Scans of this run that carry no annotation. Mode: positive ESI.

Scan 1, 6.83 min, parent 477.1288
MZ,intensity
105.0650,1
147.1178,6
164.0161,2
175.1104,100
176.1124,15
193.1210,6
326.0482,1
326.1185,17
327.1251,3

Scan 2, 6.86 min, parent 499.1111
MZ,intensity
175.1126,2
184.0734,3
348.1014,100
349.0050,1
349.1032,21
350.0999,4
499.1124,26

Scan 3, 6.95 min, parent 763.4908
MZ,intensity
135.0050,3
184.0699,77
185.0768,10
186.0810,3
248.0750,3
291.1456,3
331.2699,3
391.1879,4
393.1313,4
393.2376,100
394.1725,5
394.2424,26
395.2302,4
541.3652,3
605.1893,3
624.3662,4

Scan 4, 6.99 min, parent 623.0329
MZ,intensity
125.9910,5
168.0031,3
204.9742,6
206.9701,4
212.9156,4
247.9292,5
269.9145,4
269.9420,5
287.9453,7
289.9464,7
290.0011,4
290.9264,4
292.9301,4
309.9519,4
311.9433,4
329.9587,4
331.9510,12
333.9492,3
351.9621,10
353.9626,5
371.9628,3
373.9627,4
393.9654,22
395.9680,7
413.9761,14
415.9722,16
455.9905,19
457.9879,7
475.9970,23
477.9879,41
478.9794,6
540.0056,100
541.0084,15
558.0132,26
559.0181,6
623.0318,88

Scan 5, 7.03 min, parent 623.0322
MZ,intensity
168.0037,3
184.0702,4
204.9697,4
287.9473,6
289.9390,7
290.9298,8
311.9562,5
329.9563,4
331.9535,12
333.9449,4
351.9536,5
352.9410,5
353.9472,5
371.9605,4
373.9691,9
393.8771,4
393.9717,30
394.9699,5
413.9676,15
414.9582,5
415.9625,15
455.9903,22
457.9548,7
457.9880,6
475.9906,29
477.9077,4
477.9902,42
478.9891,5
540.0080,99
541.0103,12
557.9144,5
558.0180,33
559.0221,7
623.0314,100

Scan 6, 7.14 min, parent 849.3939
MZ,intensity
184.0714,4
285.1787,3
404.1645,99
405.1669,26
406.1698,7
407.1738,1
422.1819,1
436.0286,2
436.1897,100
437.1917,32
437.2637,2
438.1916,7
439.1870,2
445.1955,1

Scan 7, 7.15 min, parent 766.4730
MZ,intensity
121.0608,3
126.0615,2
136.0178,2
158.9223,2
164.0075,3
164.0634,2
184.0729,16
185.0417,2
185.0761,4
190.0407,2
233.1865,33
234.1872,4
272.0701,4
285.1769,3
306.2754,2
353.2648,3
383.2345,2
384.1969,5
385.1938,3
404.0221,2
404.0922,6
404.1657,100
405.1688,27
406.1408,5
406.1755,8
407.1558,2
436.0895,2
436.1934,77
437.0968,2
437.1957,33
437.2712,5
438.1317,2
438.1922,9
438.2805,2
439.1985,2
547.1354,2

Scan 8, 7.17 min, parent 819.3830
MZ,intensity
184.0730,57
185.0786,6
186.0796,4
204.0885,2
233.1861,3
269.1479,31
270.1241,2
270.1567,7
286.1814,2
309.2058,2
404.0338,3
404.1638,69
405.1674,19
406.0391,2
406.1798,26
407.1768,6
408.1878,2
420.0641,5
420.1573,100
421.1649,29
421.2371,2
422.1206,7
422.1590,10
425.2003,2
434.0397,2
434.0711,3
434.1756,65
435.1778,31
436.1850,27
437.1849,10
437.2790,3
438.1778,5
461.2230,2
462.1867,2
472.1035,2
472.1403,2

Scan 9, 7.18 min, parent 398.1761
MZ,intensity
121.0627,3
135.0804,1
136.0211,1
149.0954,2
163.1087,2
176.0817,6
177.0890,21
178.0930,3
191.1078,1
247.1673,100
248.1716,15
249.1775,2

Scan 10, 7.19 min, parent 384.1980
MZ,intensity
107.0735,1
109.1025,2
119.0825,2
120.0913,1
121.0627,7
133.0555,1
133.0979,1
135.0816,1
135.1122,2
136.0195,5
138.0133,1
141.0607,1
147.0783,2
149.1324,2
151.0280,1
152.0141,1
157.1048,2
159.1167,2
161.0933,25
162.1029,14
163.0754,1
163.1118,13
164.0138,4
171.1021,2
175.0730,1
175.1107,4
176.1177,2
177.1276,2
229.1933,1
231.1696,7
232.1520,1
232.1738,2
233.1237,3
233.1868,100
234.1927,11
382.1878,2

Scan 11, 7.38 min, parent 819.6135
MZ,intensity
98.9800,1
124.9775,2
135.0042,2
151.1341,1
176.9870,2
184.0726,94
185.0734,9
186.0836,4
191.1311,2
199.0222,2
200.9518,2
201.0974,2
205.0998,2
215.1417,1
220.0386,1
283.0102,3
292.1105,2
325.1946,2
334.2718,2
412.8872,1
419.2458,3
420.1625,2
420.2700,2
421.3012,100
421.4439,2
422.3046,33
423.2949,5
439.2458,8
439.3154,41
440.3145,14
441.3189,2
462.3242,5
463.3289,2
560.4819,2
560.5092,3
561.5176,2

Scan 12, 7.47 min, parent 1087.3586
MZ,intensity
404.1632,3
555.1727,100
556.1754,33
557.1716,13
558.1744,3

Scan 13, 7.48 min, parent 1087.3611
MZ,intensity
404.1642,5
405.1667,1
555.1733,100
556.1762,40
557.1725,15
558.1738,3

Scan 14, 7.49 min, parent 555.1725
MZ,intensity
292.0374,1
365.0683,1
404.1624,100
405.1666,27
406.1641,7
407.1612,1
555.1719,60

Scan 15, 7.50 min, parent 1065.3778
MZ,intensity
161.0962,1
231.1734,14
232.1749,2
382.1812,100
383.1842,26
384.1801,6
385.1817,1
533.1913,12
534.1934,5
535.1859,1

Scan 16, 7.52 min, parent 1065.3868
MZ,intensity
151.0680,4
161.1019,6
184.0765,7
231.1728,18
330.2010,4
382.0907,13
382.1822,100
383.1842,23
384.1822,10
390.1091,3
532.1616,6
532.2097,7
533.1827,11
533.2072,12
534.1437,4
534.1907,13
555.1664,10
725.5913,4
729.2045,3

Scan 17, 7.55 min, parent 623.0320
MZ,intensity
125.9903,4
168.0024,3
184.0755,4
245.9090,4
245.9369,4
248.9770,4
287.9545,3
289.9400,8
290.9283,6
291.9440,6
308.9371,4
329.9559,4
331.9516,14
333.9505,7
351.9530,12
353.9503,6
354.9465,3
373.9674,4
391.9709,4
393.9722,25
395.9523,4
404.1622,15
413.9717,19
414.9671,3
415.9697,14
416.9650,4
455.9889,23
457.9768,6
475.9920,28
477.9903,47
540.0042,93
541.0064,14
555.1554,4
558.0232,46
559.0209,9
623.0341,100

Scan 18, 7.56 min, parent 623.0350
MZ,intensity
184.0668,5
204.9746,5
248.9164,5
268.9275,4
287.9533,8
289.9391,12
290.9327,6
291.9391,4
309.9518,4
329.9547,5
331.9526,23
349.9506,4
351.9553,12
353.9483,8
373.9485,5
393.9751,24
395.9737,7
404.1635,14
413.9719,15
414.9679,5
415.9728,19
416.9583,6
455.9919,26
457.9355,4
457.9861,6
475.9939,25
477.9897,51
478.9746,7
494.0111,6
540.0039,100
540.9500,5
541.0047,9
557.9406,4
558.0168,43
558.9913,4
623.0333,90

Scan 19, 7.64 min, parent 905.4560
MZ,intensity
404.1633,100
405.1661,27
406.1659,8
464.2205,77
465.2253,22
466.2196,5

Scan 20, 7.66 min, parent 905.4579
MZ,intensity
146.9776,1
168.0621,1
184.0766,5
186.0751,1
200.9535,1
204.0780,2
216.9212,1
264.2631,4
274.0909,3
282.2760,1
283.0222,2
283.2305,1
292.0983,2
306.0181,2
313.2079,2
335.9034,1
367.1245,1
404.0848,9
404.1626,100
405.0392,2
405.1691,29
406.0586,1
406.1640,10
422.1628,2
464.0866,3
464.2238,77
465.1487,2
465.2222,19
466.1693,2
466.2184,7
545.5109,1
630.6225,2
666.6525,2
684.6089,1
684.6480,3
835.6924,2

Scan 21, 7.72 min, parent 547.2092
MZ,intensity
105.0569,3
105.0708,4
119.0632,3
131.0814,3
133.0514,5
133.1036,4
135.1078,3
147.0811,23
147.1150,5
151.0756,3
161.0962,63
162.0988,4
163.1090,6
164.0139,7
165.0894,5
175.1117,100
176.1191,8
184.0658,5
185.1307,3
187.1456,3
189.1255,31
190.1280,4
203.1360,10
207.9982,3
231.1701,18
245.1879,34
246.1936,3
326.1290,3
378.1921,3
382.1923,4
396.1525,5
396.1959,27
397.1708,7
397.2044,15
398.1925,4
545.2726,3

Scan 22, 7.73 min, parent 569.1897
MZ,intensity
161.1346,3
182.0724,2
184.0727,7
199.1469,2
203.0904,3
379.0905,6
404.1643,5
418.1780,100
419.0849,3
419.1833,28
420.1765,9
491.3105,2
530.0941,4
569.1941,40

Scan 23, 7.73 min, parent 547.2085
MZ,intensity
95.0855,4
101.0567,5
105.0629,9
133.0972,7
147.0747,13
147.1124,9
151.0778,10
161.0973,44
162.0993,7
163.1098,5
164.0176,12
171.1144,8
175.0694,5
175.1133,100
175.1485,6
176.1105,8
177.1294,6
185.1378,6
189.0611,5
189.1271,65
190.1372,8
203.1479,13
216.8981,6
217.1958,5
231.1526,8
231.1747,15
245.1861,45
246.1874,6
249.1775,7
268.1292,7
382.1815,5
396.1328,5
396.1982,33
397.2022,10
398.1961,6
545.5730,4

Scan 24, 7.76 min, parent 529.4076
MZ,intensity
105.0617,3
147.0707,3
161.1030,10
175.1062,4
184.0745,4
190.9238,2
231.1719,12
232.9699,2
249.1777,2
287.9944,2
341.3027,3
363.1668,2
382.1775,5
529.4073,100

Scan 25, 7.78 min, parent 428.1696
MZ,intensity
105.0674,2
119.0863,1
133.0987,2
147.0719,2
147.1126,2
160.0859,1
161.0520,1
161.0947,55
162.0990,8
175.1102,24
176.1096,3
231.1736,100
232.1166,1
232.1440,1
232.1773,15
233.1623,1
233.1817,1
249.1760,2
261.1819,3
272.2032,1

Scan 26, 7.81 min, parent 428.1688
MZ,intensity
105.0707,6
109.0935,4
131.0861,3
147.0795,6
158.9558,4
161.0617,6
161.0956,57
161.1368,4
162.0973,5
175.1069,20
176.1154,5
209.9556,4
211.1093,4
231.1735,100
232.1783,26
249.1774,3
425.2971,4

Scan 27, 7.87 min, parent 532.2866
MZ,intensity
119.0772,5
134.9981,13
147.1188,5
161.0955,51
162.0883,5
163.0980,5
164.0259,6
166.1118,6
173.0934,6
175.1109,55
176.1173,18
179.1002,5
184.0717,8
226.9483,6
231.1744,100
232.1774,7
269.1529,32
270.1521,14
326.1167,9
329.2335,7
333.2763,5
381.2724,16
382.1684,16
383.1786,8
529.3754,6
529.4045,6

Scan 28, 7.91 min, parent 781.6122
MZ,intensity
135.0062,5
136.1620,5
146.9818,22
151.0339,5
158.9662,5
168.0672,4
184.0725,100
185.0761,5
226.9507,15
227.1281,4
244.9883,6
252.2281,6
264.2641,23
265.2325,6
265.2733,10
266.1824,4
411.2142,4
467.2478,5
470.9250,4
471.1776,5
520.5239,5
575.4993,5
597.5109,5
598.5463,17
599.4909,9
599.5606,7
721.4808,4
722.4856,8
722.5277,9
723.5547,5
781.6106,7

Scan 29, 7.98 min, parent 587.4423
MZ,intensity
104.0947,56
152.1476,69
176.9815,66
331.1746,56
368.3288,58
377.2069,67
500.4969,57
558.0220,100
585.6125,61

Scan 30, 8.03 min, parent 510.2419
MZ,intensity
119.0813,2
175.1055,2
184.0461,2
184.0695,3
196.0897,2
228.2211,2
256.2586,4
283.2474,2
290.2028,5
329.1994,2
359.1528,3
359.2314,76
360.2364,22
361.2200,2
398.1179,4
438.1253,2
438.1620,3
508.3701,2
510.2419,100

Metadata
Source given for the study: animalia
MS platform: maXis
Preparation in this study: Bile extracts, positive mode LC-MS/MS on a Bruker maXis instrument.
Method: positive mode LC-MS/MS, maXis
Material: bile
Title: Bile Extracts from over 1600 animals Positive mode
